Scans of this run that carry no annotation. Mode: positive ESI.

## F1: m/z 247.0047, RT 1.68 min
Product m/z	Relative intensity
159.008	9999
187.002	7763
186.928	5463
143.011	5229
171.905	3889
168.993	3410
140.996	3296
143.983	3069
168.919	2407
153.894	1859
108.913	1748
90.906	734
153.972	676
189.915	653

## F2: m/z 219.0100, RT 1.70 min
Product m/z	Relative intensity
159.006	9999
143.982	4057
140.996	2610
219.009	1394
122.987	927
105.071	496
125.972	496
99.002	474
107.961	459
79.019	427
90.989	421
153.927	406
167.082	404
110.987	395

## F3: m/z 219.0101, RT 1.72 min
Product m/z	Relative intensity
159.007	9999
143.982	4287
140.997	1681
219.008	1550
125.973	1400
158.955	1271
145.980	570
152.977	555
200.996	504
101.008	452
98.999	369
102.930	347
90.984	341
163.989	326

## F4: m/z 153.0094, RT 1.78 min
Product m/z	Relative intensity
97.008	9999
78.998	7548
141.016	4660
101.014	4587
118.016	4470
140.979	2812
104.994	2619
110.019	2026
123.010	1677
135.091	1338
141.989	1306
109.013	1167
74.928	1103
106.974	1072

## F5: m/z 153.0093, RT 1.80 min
Product m/z	Relative intensity
97.008	9999
123.008	3484
78.994	3100
140.980	3034
141.018	3005
109.012	2793
110.018	2422
139.003	2315
104.995	1389
108.991	1389
118.019	1349
141.984	1138
88.992	1062
142.018	1043

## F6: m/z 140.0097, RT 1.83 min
Product m/z	Relative intensity
97.008	9999
124.966	7685
99.003	4382
125.002	3686
125.973	3486
78.998	2590
110.009	2375
97.990	2124
96.959	1428
88.988	1243
106.956	1236
80.992	1169
123.008	1147
118.016	1058

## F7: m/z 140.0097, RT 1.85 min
Product m/z	Relative intensity
97.008	9999
99.002	7890
78.996	2502
124.962	2417
80.992	2101
125.977	1523
110.011	1254
115.018	1078
118.998	930
87.993	898
92.983	880
106.982	801
131.997	783
88.992	697

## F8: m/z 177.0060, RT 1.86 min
Product m/z	Relative intensity
95.009	9999
96.006	3281
104.015	3254
86.003	2624
116.007	2353
117.004	1427
125.011	1405
86.996	1272
105.012	1120
118.002	1056
147.006	992
146.011	712
87.994	606
97.003	525

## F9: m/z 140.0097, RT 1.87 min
Product m/z	Relative intensity
99.004	9999
97.009	7904
124.966	3225
78.996	2705
80.991	1999
104.959	1592
124.998	1587
125.957	1489
123.975	1440
127.954	1244
88.994	1127
106.952	1078
119.017	1044
110.009	960

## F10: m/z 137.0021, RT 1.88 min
Product m/z	Relative intensity
95.009	9999
95.999	6835
104.014	6767
86.993	4995
116.006	3862
86.004	3042
77.987	1470
106.998	995
87.929	788
116.994	751
118.948	672
88.002	506
76.998	472
88.989	425

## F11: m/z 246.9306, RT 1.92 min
Product m/z	Relative intensity
159.008	9999
186.930	7104
187.001	5956
171.904	4746
168.919	3706
153.894	3415
143.013	3401
125.002	3388
168.989	2927
140.996	2473
90.904	1965
143.986	1312
189.914	1213
108.913	1143

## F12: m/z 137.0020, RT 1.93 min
Product m/z	Relative intensity
95.998	9999
95.009	9189
86.992	8124
86.003	5727
104.013	5273
77.986	3733
116.006	2995
87.996	1119
100.983	1031
86.073	842
125.007	745
118.941	578
90.952	572
107.002	518

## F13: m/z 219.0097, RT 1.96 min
Product m/z	Relative intensity
159.007	9999
140.995	4892
143.985	4218
158.954	2956
122.985	1637
92.059	1406
161.009	1355
99.001	1157
146.092	1153
79.019	1096
173.105	1081
120.010	872
90.000	764
127.945	764

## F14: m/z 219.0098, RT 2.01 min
Product m/z	Relative intensity
159.006	9999
143.983	3139
140.995	2131
158.952	1351
99.004	1313
125.970	900
219.011	780
200.994	748
173.021	611
120.994	609
145.980	497
163.984	456
117.017	408
141.995	347

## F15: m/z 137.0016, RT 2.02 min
Product m/z	Relative intensity
95.010	9999
86.992	7919
95.997	7514
104.015	3991
86.004	1787
116.007	1243
77.987	1218
87.998	779
97.004	620
78.993	503
108.009	496
125.014	489
76.997	425
105.004	368

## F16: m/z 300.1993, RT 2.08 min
Product m/z	Relative intensity
102.091	9999
123.115	8085
202.106	7514
145.050	6782
216.124	6777
84.079	5727
81.069	5532
99.044	5068
193.138	3217
152.965	2575
85.062	2401
166.965	2303
85.083	2198
159.066	1891

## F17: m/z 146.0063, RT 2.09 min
Product m/z	Relative intensity
95.009	9999
90.948	8212
108.959	7631
86.993	5356
134.919	4677
136.914	3520
72.936	2489
86.006	2142
116.906	2132
116.982	1827
71.929	1776
126.970	1577
100.946	1471
95.996	1460

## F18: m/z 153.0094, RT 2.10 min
Product m/z	Relative intensity
97.007	9999
78.996	5248
110.021	4465
123.009	4306
140.979	3474
141.018	3183
101.015	2296
118.016	1705
104.993	1683
90.978	1503
141.992	1216
132.013	1191
108.988	1112
138.963	899

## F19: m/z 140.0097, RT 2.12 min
Product m/z	Relative intensity
97.007	9999
99.004	8276
124.965	4726
78.995	4702
80.991	3684
88.992	3325
117.015	1969
102.002	942
108.970	857
127.951	780
123.976	771
100.994	712
118.993	635
122.971	631

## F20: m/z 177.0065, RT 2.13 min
Product m/z	Relative intensity
95.009	9999
104.014	5073
86.003	3076
96.006	1972
86.998	1588
117.004	1505
116.005	1494
105.014	1312
97.004	1151
118.001	1000
125.011	849
147.008	782
77.987	748
126.011	738

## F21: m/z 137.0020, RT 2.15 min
Product m/z	Relative intensity
95.010	9999
86.993	9189
95.999	5912
104.014	3857
86.003	3003
116.005	2092
97.004	1600
125.012	1316
77.987	1225
85.978	1088
87.995	749
119.859	658
78.979	585
77.969	514

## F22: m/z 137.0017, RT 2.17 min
Product m/z	Relative intensity
95.999	9999
86.993	9975
95.009	7314
104.014	6679
86.004	4270
77.987	2646
116.006	1167
76.996	1136
97.003	1071
117.000	740
106.998	630
87.992	589
117.976	439
90.996	438

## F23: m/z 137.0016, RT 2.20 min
Product m/z	Relative intensity
95.009	9999
95.999	6630
86.992	5756
104.014	5688
86.004	5034
77.989	3972
116.006	3501
87.999	1786
97.001	1104
125.011	970
74.012	919
100.939	864
108.009	746
102.954	558

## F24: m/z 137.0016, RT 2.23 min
Product m/z	Relative intensity
95.998	9999
86.993	8891
95.009	8124
104.014	4353
77.987	2983
96.999	1537
116.007	1442
86.001	1249
87.996	825
76.997	779
120.967	602
87.926	557
109.921	504
70.999	496

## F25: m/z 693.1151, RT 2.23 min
Product m/z	Relative intensity
555.105	9999
615.109	4287
537.096	2042
573.117	2026
556.108	1857
237.029	1782
219.017	1703
423.061	1382
177.007	868
616.119	819
189.007	662
297.027	605
538.094	590
158.997	583

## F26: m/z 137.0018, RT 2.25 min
Product m/z	Relative intensity
95.999	9999
86.993	9272
95.010	8324
104.015	4299
86.003	3293
97.004	2206
77.988	2176
87.999	1297
125.011	1131
91.054	1064
76.997	1041
116.006	1005
99.000	764
94.077	722

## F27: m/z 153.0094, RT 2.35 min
Product m/z	Relative intensity
97.006	9999
140.979	4987
78.995	3371
104.994	3296
110.018	2834
101.013	2683
141.016	2171
141.990	1481
118.015	1398
123.012	1042
127.000	848
125.993	757
132.953	681
74.930	615

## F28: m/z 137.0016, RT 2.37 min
Product m/z	Relative intensity
95.009	9999
95.999	9599
86.992	5546
86.004	3366
77.985	2844
97.003	2143
104.015	1952
116.006	1178
125.011	926
87.988	734
107.990	606
86.938	528
116.995	475
83.003	401

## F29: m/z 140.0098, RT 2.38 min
Product m/z	Relative intensity
99.002	9999
97.008	8705
78.998	3672
119.016	3012
125.000	2722
80.988	2217
125.973	1792
122.969	1557
88.993	1420
124.960	1405
106.990	1390
117.014	1390
101.995	1368
95.030	1310

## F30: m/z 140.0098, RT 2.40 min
Product m/z	Relative intensity
99.001	9999
80.993	7934
124.965	7704
97.009	7250
78.997	4641
88.992	3684
129.962	2876
105.005	2029
108.970	1628
90.988	1520
127.948	1510
126.994	1410
106.010	919
122.966	746

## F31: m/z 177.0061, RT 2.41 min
Product m/z	Relative intensity
95.009	9999
104.014	6327
96.005	4419
86.003	3296
86.995	2450
116.005	2408
118.000	1594
147.006	1516
105.014	1474
117.001	1211
76.998	942
125.011	932
97.002	865
126.008	850

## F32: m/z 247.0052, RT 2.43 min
Product m/z	Relative intensity
159.007	9999
186.929	7104
187.001	6904
171.905	4855
153.894	4013
143.983	3908
143.011	3769
168.918	3313
140.996	2788
168.992	2232
90.902	1301
189.917	1278
125.000	1235
109.979	749

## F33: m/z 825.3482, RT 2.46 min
Product m/z	Relative intensity
147.044	9999
233.118	6655
483.239	3418
213.091	3166
271.156	1955
165.054	1182
484.243	920
119.050	662
185.083	658
148.046	620
397.164	589
234.120	480
645.293	412
117.019	364

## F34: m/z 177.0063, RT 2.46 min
Product m/z	Relative intensity
95.009	9999
104.014	5205
96.004	3205
86.003	3125
86.994	2285
116.007	2178
117.006	1964
147.006	1284
118.003	1265
146.008	1099
125.011	1036
97.002	944
108.995	905
105.012	769

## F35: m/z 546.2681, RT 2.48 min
Product m/z	Relative intensity
528.262	9999
148.075	3078
529.268	2446
426.188	2079
147.043	1573
107.047	953
133.059	809
136.071	705
146.059	676
157.070	647
215.105	548
444.202	540
212.010	537
86.095	527

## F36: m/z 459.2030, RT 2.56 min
Product m/z	Relative intensity
79.020	9999
363.182	5956
345.170	4643
315.157	3825
241.160	3798
269.151	3374
299.167	2783
327.165	2304
281.152	2212
131.084	2142
171.117	1819
309.148	1792
177.054	1676
157.102	1632

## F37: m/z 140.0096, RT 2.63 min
Product m/z	Relative intensity
97.010	9999
99.002	4204
78.995	1793
110.009	1305
80.976	978
80.992	978
125.975	953
124.966	899
88.993	889
101.992	831
106.992	762
123.990	757
117.016	660
134.956	489

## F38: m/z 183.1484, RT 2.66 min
Product m/z	Relative intensity
134.919	9999
152.932	7319
116.910	4938
168.963	3459
123.993	2978
114.987	2885
90.945	2649
132.927	2280
144.989	2243
115.982	1927
114.916	1803
118.925	1505
70.956	1501
88.965	1442

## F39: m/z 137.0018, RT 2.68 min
Product m/z	Relative intensity
95.010	9999
86.992	9320
95.998	5532
104.014	5454
86.003	2424
77.988	2043
125.011	1716
116.006	947
98.996	773
107.001	680
85.888	517
102.943	447
83.074	414
79.004	413

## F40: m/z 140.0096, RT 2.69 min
Product m/z	Relative intensity
99.003	9999
97.010	8036
110.010	4235
124.967	2754
108.989	2307
124.999	2245
78.995	2182
117.013	2121
83.888	1356
88.991	1280
80.981	1246
97.997	1205
104.961	1095
113.006	992

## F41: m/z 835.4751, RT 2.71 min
Product m/z	Relative intensity
835.484	9999
655.419	1443
203.053	826
657.436	784
656.428	456
201.038	143
658.443	129
277.006	57
185.041	56
204.060	56
527.336	50

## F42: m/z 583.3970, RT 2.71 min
Product m/z	Relative intensity
109.101	9999
403.338	8271
85.028	3994
135.117	3913
159.118	3515
107.085	3459
185.134	3278
119.084	3225
93.069	3164
199.149	2732
421.353	2707
583.402	2541
183.119	2116
173.133	2107

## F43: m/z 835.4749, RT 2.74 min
Product m/z	Relative intensity
835.484	9999
655.422	1936
203.053	1196
657.424	559
656.428	433
658.429	288
201.039	274
199.150	181
655.264	129
235.065	113
183.005	106
602.434	96
439.205	93
655.149	93

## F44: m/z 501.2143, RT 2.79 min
Product m/z	Relative intensity
79.021	9999
363.182	6967
345.168	3008
269.149	1720
189.090	1377
157.101	1343
231.143	1133
181.101	1108
327.160	1036
109.033	1010
143.087	970
146.114	918
299.171	913
198.105	904

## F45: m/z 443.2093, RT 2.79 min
Product m/z	Relative intensity
79.020	9999
347.190	5307
187.148	4257
365.198	3989
301.181	3950
173.132	3733
119.084	2920
329.181	2881
311.160	2754
109.103	1949
283.168	1846
157.100	1802
256.173	1778
151.078	1745

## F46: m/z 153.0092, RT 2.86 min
Product m/z	Relative intensity
97.007	9999
109.012	3152
78.998	3081
101.014	2566
108.989	1817
148.987	1528
141.989	1510
139.000	1352
132.015	1346
90.949	962
110.019	900
141.017	887
123.013	881
102.010	874

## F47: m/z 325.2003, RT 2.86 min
Product m/z	Relative intensity
246.931	9999
159.006	8793
271.170	8427
143.010	7992
186.929	7499
171.906	7055
243.173	6674
168.919	6191
187.000	5776
133.101	5468
79.020	4436
81.070	4253
95.051	3491
157.102	3039

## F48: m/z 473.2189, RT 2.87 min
Product m/z	Relative intensity
79.021	9999
377.202	4343
281.154	3867
131.085	3152
147.119	3108
219.136	3056
105.071	3012
95.086	2646
309.144	2614
341.180	2531
359.185	2462
327.165	2458
253.156	2210
107.086	2184

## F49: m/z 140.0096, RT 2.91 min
Product m/z	Relative intensity
97.010	9999
99.002	6425
124.964	2348
125.001	1844
123.984	1614
78.996	1423
78.959	1321
70.978	1103
110.008	1055
127.951	1014
80.993	857
128.995	824
119.019	817
78.938	735

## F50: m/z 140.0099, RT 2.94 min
Product m/z	Relative intensity
99.002	9999
97.005	4326
118.992	3652
80.990	2754
78.996	2571
106.956	1498
109.014	1210
124.964	1195
101.993	1180
126.977	976
120.021	915

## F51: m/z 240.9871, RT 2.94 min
Product m/z	Relative intensity
84.959	9999
180.984	4399
102.970	2429
134.978	1970
162.976	1875
120.982	1614
198.994	1022
170.999	735
162.001	663
167.116	590
138.968	459
79.025	435
130.899	435
157.100	435

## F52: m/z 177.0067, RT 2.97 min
Product m/z	Relative intensity
95.010	9999
104.014	6469
96.004	6450
86.004	3908
116.007	2614
87.000	1904
97.004	1754
117.003	1721
105.011	1525
125.012	1377
147.005	1194
77.989	847
146.005	687
118.000	669

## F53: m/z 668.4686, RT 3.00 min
Product m/z	Relative intensity
295.241	9999
439.357	6913
189.166	6005
313.252	5146
421.351	5000
199.148	2927
187.148	2534
175.149	2279
85.027	2114
201.165	2088
475.307	2082
119.084	1888
161.134	1815
95.086	1706

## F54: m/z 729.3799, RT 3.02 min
Product m/z	Relative intensity
319.191	9999
197.081	4475
365.197	2717
301.179	2252
179.070	2086
283.168	1865
171.064	1605
320.195	1600
329.176	1394
213.165	1299
347.180	1244
161.134	1135
135.116	1067
153.054	814

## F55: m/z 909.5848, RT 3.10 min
Product m/z	Relative intensity
269.227	9999
287.239	5322
419.280	2666
270.228	1921
137.132	1756
109.101	1488
133.107	1362
288.237	1220
135.117	1157
95.086	1009
341.676	926
573.462	891
213.164	875
402.268	795

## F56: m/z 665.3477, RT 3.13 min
Product m/z	Relative intensity
665.355	9999
359.095	2069
163.041	1165
361.113	1097
489.285	879
201.041	405
269.227	398
154.983	357
135.119	322
490.288	198
325.091	193
147.116	189
509.129	182
157.025	174

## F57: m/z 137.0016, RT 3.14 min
Product m/z	Relative intensity
95.009	9999
95.999	7109
86.993	5727
104.014	4067
86.004	2790
97.003	1418
77.986	1393
76.997	886
116.005	725
99.005	719
87.932	596
88.000	579
85.988	561
80.011	539

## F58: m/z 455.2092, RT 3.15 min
Product m/z	Relative intensity
79.021	9999
377.196	5771
327.160	3952
187.113	3535
161.133	2881
131.089	2600
205.125	2441
217.120	1843
159.078	1832
297.155	1816
379.200	1789
93.071	1756
145.100	1653
119.087	1560

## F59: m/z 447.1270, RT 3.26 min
Product m/z	Relative intensity
373.092	9999
447.132	6069
415.107	2010
357.062	1745
358.067	1712
374.096	1166
341.060	923
343.032	682
359.074	673
340.053	619
315.043	612
287.059	510
327.037	510
195.029	480

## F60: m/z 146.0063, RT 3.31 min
Product m/z	Relative intensity
95.010	9999
104.014	7812
96.000	6996
86.992	4211
77.989	2998
108.957	1870
116.005	1821
90.948	1518
86.002	1072
108.001	987
106.968	897
94.951	823
105.003	713
87.994	640

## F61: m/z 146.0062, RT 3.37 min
Product m/z	Relative intensity
96.001	9999
95.010	9838
104.016	8959
86.993	6381
86.005	4626
77.988	3330
72.938	3012
90.946	2217
77.972	1837
134.925	1382
125.963	1177
97.005	1064
118.926	1002
106.001	978

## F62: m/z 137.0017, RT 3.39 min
Product m/z	Relative intensity
86.993	9999
95.009	7153
95.998	5341
104.013	3520
86.003	2683
77.987	1733
116.005	1106
97.003	706
102.954	614
99.003	353
97.997	328
125.011	327
87.998	296
118.949	256

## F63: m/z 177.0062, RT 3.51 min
Product m/z	Relative intensity
95.009	9999
104.014	4504
96.007	3181
86.003	2566
116.006	2198
86.998	1882
147.007	1587
126.008	1438
87.995	1294
117.005	1252
117.999	1116
105.014	902
125.010	747
138.973	509

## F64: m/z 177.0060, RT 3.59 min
Product m/z	Relative intensity
95.009	9999
104.014	5663
96.006	2707
116.006	2154
86.004	1749
86.997	1670
147.007	1410
77.991	1132
125.010	1106
91.056	854
97.003	818
117.003	734
106.012	716
126.010	694

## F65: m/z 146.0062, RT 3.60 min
Product m/z	Relative intensity
95.008	9999
96.000	4621
86.993	3879
104.013	3469
86.004	2239
134.922	1492
77.987	1411
72.935	1188
108.957	916
87.997	855
100.942	851
116.912	736
90.945	621
87.055	617

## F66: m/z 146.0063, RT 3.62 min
Product m/z	Relative intensity
95.008	9999
95.999	9647
90.947	5312
86.988	5078
104.014	4719
86.002	3720
116.006	3130
134.921	2539
88.990	1319
71.931	1307
72.992	1200
118.000	1138
88.974	1106
77.985	1100

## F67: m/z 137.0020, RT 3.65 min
Product m/z	Relative intensity
86.993	9999
95.999	9062
95.009	7431
86.005	3813
104.013	2668
77.985	2016
99.004	1562
116.007	1254
97.003	934
87.997	652
76.998	603
125.012	598
87.929	561
86.025	542

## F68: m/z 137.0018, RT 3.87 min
Product m/z	Relative intensity
86.993	9999
95.999	5991
95.010	4982
104.014	3376
86.003	1810
77.987	1115
113.022	643
87.927	592
97.005	437
120.962	406
76.999	336
86.080	286
87.997	278
101.999	270

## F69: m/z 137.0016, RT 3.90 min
Product m/z	Relative intensity
95.009	9999
86.992	7558
104.015	6269
77.988	5058
95.999	4301
86.003	3403
116.005	2318
87.994	1356
107.991	1101
78.015	848
76.997	788
120.003	605
97.005	522
102.956	493

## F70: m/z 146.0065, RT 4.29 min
Product m/z	Relative intensity
95.010	9999
95.997	4128
104.011	4050
86.004	3388
108.006	2612
86.995	2331
136.917	1745
71.929	1516
116.004	1401
123.966	1197
118.937	1172
74.937	739

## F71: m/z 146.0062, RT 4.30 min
Product m/z	Relative intensity
95.007	9999
95.994	5170
116.061	4528
104.017	4472
82.941	3547
128.046	2472
89.048	2282
134.929	2095
127.942	1490

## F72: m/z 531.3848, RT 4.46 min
Product m/z	Relative intensity
531.391	9999
219.013	587
253.070	355
105.073	306
163.038	284
254.073	279
293.318	257
433.033	231
162.092	220
151.076	217
133.067	215
328.103	213
166.991	206
363.191	182

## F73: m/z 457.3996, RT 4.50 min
Product m/z	Relative intensity
240.231	9999
457.400	5170
241.237	1413
128.071	1326
240.199	984
345.279	810
183.177	571
85.099	461
86.060	460
95.086	425
110.061	365
309.256	345
327.266	322
275.242	303

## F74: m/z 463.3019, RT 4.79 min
Product m/z	Relative intensity
463.305	9999
351.181	1024
333.176	240
130.070	174
221.049	170
89.035	157
422.328	152
384.330	145
73.027	142
115.100	137
148.979	134
114.092	132
195.856	117
71.082	114

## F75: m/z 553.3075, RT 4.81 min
Product m/z	Relative intensity
251.048	9999
363.174	9135
307.110	7382
419.235	6557
475.302	2927
364.173	1498
225.046	1182
252.054	1150
476.300	1111
420.252	740
175.015	532
299.062	468
308.109	452
79.018	429

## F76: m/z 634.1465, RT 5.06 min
Product m/z	Relative intensity
634.155	9999
225.069	261
287.006	216
249.828	198
225.046	161
619.434	156
631.716	152
241.091	152
337.113	147
353.850	145
289.007	130
536.750	119
631.918	116
504.192	115

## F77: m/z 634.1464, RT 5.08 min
Product m/z	Relative intensity
301.065	9999
604.026	5704
439.939	5102
366.036	5073
301.170	4642
163.144	4527
317.998	4328
265.223	4298
475.202	4243
485.737	4125
631.854	4011
612.986	3926
399.927	3782
206.998	3753

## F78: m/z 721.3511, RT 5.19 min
Product m/z	Relative intensity
721.358	9999
608.341	192
505.966	191
456.542	189
233.912	185
561.272	182
382.186	178
161.127	157
255.096	155
140.069	135
380.333	130
236.169	126
79.020	116
453.259	109

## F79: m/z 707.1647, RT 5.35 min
Product m/z	Relative intensity
707.172	9999
301.061	193
358.063	134
287.008	103
225.060	102
357.076	99
227.039	89
164.094	87
302.058	87
300.060	76
224.069	75
299.066	75
371.171	74
373.096	69

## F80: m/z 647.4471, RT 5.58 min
Product m/z	Relative intensity
647.454	9999
535.328	1071
423.200	546
536.328	342
424.205	94
517.312	76
537.333	63
535.220	63
311.069	54

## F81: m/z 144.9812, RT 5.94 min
Product m/z	Relative intensity
121.965	9999
131.959	2571
90.934	1050
89.037	461

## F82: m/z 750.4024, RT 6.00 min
Product m/z	Relative intensity
709.385	9999
710.389	4101
711.384	3442
693.356	1628
695.358	544
694.358	519
712.384	507
331.145	460
387.209	431
333.069	396
487.187	372
653.322	303
471.154	246
637.292	236

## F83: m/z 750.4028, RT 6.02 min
Product m/z	Relative intensity
709.385	9999
710.388	3510
711.385	3115
693.356	1257
694.355	547
712.394	428
695.357	385
387.213	332
487.182	292
653.317	281
333.072	260
331.146	257
637.292	176
696.359	173

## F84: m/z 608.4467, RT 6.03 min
Product m/z	Relative intensity
608.452	9999
236.163	8910
406.298	2190
237.165	1159
240.159	1045
423.295	436
407.298	421
408.311	392
252.155	292
424.308	231
236.123	227
551.364	155
423.358	131
294.159	121

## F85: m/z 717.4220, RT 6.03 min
Product m/z	Relative intensity
497.284	9999
717.429	5058
498.287	2199
151.112	1107
441.218	1006
193.159	893
499.285	383
137.096	301
243.139	261
228.156	198
119.085	173
194.166	161
152.117	160
246.176	156

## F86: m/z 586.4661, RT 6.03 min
Product m/z	Relative intensity
586.474	9999
160.060	6962
302.193	5224
414.323	4741
474.343	4626
100.037	3962
142.050	3239
71.084	3093
102.054	2866
402.318	2795
84.045	2585
88.039	1816
200.165	1730
272.188	1570

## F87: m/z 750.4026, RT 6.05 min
Product m/z	Relative intensity
709.384	9999
710.387	3696
711.383	3276
693.352	1420
694.354	500
695.354	461
712.382	367
331.147	363
333.069	307
387.209	288
487.185	277
471.149	225
653.322	199
677.321	188

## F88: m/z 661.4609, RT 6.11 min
Product m/z	Relative intensity
661.469	9999
549.346	1194
550.348	491
437.194	321
437.216	315
438.234	231
325.089	217
330.851	150
659.455	137
140.072	110
476.857	105
158.883	104
480.924	101
371.156	96

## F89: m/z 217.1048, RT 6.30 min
Product m/z	Relative intensity
217.105	9999
153.935	1466
141.066	1239
84.068	1169
136.085	925
145.995	894
94.063	808
171.949	784
90.976	455

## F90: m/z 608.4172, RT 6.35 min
Product m/z	Relative intensity
448.335	9999
269.008	8739
543.824	8165
304.984	8127
603.516	7061
213.075	7020
262.928	6830
234.995	6793
158.961	6755
296.172	6412
592.388	6334
413.912	6181
606.151	6107
421.130	5991

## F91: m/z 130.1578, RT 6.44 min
Product m/z	Relative intensity
130.158	9999
116.972	1179
105.043	477

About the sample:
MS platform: Maxis II HD Bruker q-TOF
Sample: run type: standard
Project: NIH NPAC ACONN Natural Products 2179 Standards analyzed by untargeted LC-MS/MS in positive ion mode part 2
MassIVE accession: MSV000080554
